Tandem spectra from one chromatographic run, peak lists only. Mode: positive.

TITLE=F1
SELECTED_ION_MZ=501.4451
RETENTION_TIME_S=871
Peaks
170.125 = 193, 175.152 = 325, 177.166 = 231, 207.176 = 199, 229.195 = 280, 285.267 = 238, 407.366 = 632, 408.369 = 211, 423.321 = 197, 423.360 = 274
425.377 = 999, 426.351 = 211, 426.380 = 276, 501.443 = 219

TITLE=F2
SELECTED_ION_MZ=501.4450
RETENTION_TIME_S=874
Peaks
149.136 = 148, 163.150 = 99, 165.093 = 96, 189.091 = 309, 191.184 = 289, 215.183 = 115, 407.365 = 233, 423.328 = 158, 423.359 = 130, 425.379 = 999
426.380 = 212, 443.400 = 118, 467.379 = 100, 499.330 = 119

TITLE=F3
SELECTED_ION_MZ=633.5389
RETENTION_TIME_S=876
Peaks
88.077 = 227, 109.100 = 266, 191.179 = 605, 203.182 = 231, 205.194 = 264, 217.199 = 157, 219.212 = 307, 296.170 = 167, 311.171 = 326, 409.385 = 999
410.385 = 332, 512.373 = 240, 571.447 = 312, 631.382 = 163

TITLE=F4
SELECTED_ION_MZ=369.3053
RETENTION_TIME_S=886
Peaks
99.045 = 185, 127.041 = 999, 128.043 = 29, 145.052 = 256, 257.176 = 24

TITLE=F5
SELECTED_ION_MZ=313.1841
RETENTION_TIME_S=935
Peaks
109.068 = 38, 123.082 = 62, 131.082 = 39, 137.065 = 44, 147.097 = 41, 171.083 = 87, 187.116 = 54, 199.120 = 50, 222.101 = 37, 225.132 = 42
267.174 = 82, 285.184 = 51, 295.164 = 106, 313.182 = 999

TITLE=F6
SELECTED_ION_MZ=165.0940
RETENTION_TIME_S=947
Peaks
83.047 = 23, 83.947 = 6, 96.046 = 9, 98.122 = 7, 109.111 = 17, 119.084 = 24, 122.092 = 7, 124.088 = 33, 130.049 = 10, 137.098 = 159
140.938 = 7, 148.089 = 20, 155.868 = 11, 165.093 = 999

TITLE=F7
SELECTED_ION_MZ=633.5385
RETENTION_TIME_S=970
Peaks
80.949 = 76, 109.098 = 121, 121.100 = 70, 137.132 = 70, 163.150 = 118, 191.180 = 335, 205.202 = 85, 217.193 = 157, 219.211 = 76, 231.212 = 65
271.256 = 71, 409.381 = 999, 410.385 = 189, 631.397 = 78

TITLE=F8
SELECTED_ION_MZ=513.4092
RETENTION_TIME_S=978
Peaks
70.049 = 77, 123.124 = 95, 255.210 = 84, 268.220 = 95, 363.314 = 122, 407.288 = 81, 422.321 = 999, 423.340 = 199, 454.344 = 969, 455.339 = 115
456.354 = 108, 511.385 = 181, 511.417 = 161, 513.403 = 263

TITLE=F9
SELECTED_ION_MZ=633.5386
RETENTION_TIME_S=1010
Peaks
95.084 = 84, 149.136 = 89, 167.106 = 186, 177.165 = 86, 191.182 = 108, 205.198 = 64, 217.197 = 81, 219.215 = 72, 229.199 = 56, 231.220 = 57
245.228 = 58, 409.382 = 999, 410.390 = 147, 601.492 = 90

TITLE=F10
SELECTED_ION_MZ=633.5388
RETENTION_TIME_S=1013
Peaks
109.101 = 141, 123.118 = 117, 149.097 = 63, 149.134 = 115, 167.111 = 161, 191.183 = 176, 192.187 = 73, 205.201 = 93, 219.213 = 190, 231.211 = 106
271.237 = 63, 409.384 = 999, 410.385 = 223, 601.489 = 73

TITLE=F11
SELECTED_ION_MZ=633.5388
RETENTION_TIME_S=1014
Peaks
81.070 = 40, 88.078 = 49, 109.103 = 65, 121.104 = 166, 149.134 = 40, 167.110 = 114, 177.166 = 164, 191.182 = 241, 203.179 = 89, 205.197 = 52
206.201 = 50, 409.386 = 999, 410.390 = 71, 601.485 = 149

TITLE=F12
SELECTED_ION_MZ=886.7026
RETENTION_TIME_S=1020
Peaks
280.264 = 59, 409.367 = 377, 410.369 = 83, 582.504 = 36, 688.620 = 60, 706.631 = 628, 707.637 = 287, 708.638 = 60, 724.641 = 999, 725.645 = 404
726.647 = 76, 850.669 = 49, 868.679 = 46, 886.693 = 279

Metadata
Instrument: Maxis II q-TOF
Study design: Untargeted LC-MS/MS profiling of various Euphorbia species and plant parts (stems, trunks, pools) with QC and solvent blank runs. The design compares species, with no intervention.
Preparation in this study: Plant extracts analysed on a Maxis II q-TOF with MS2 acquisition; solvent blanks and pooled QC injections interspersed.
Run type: pooled QC
Title: Various plant parts
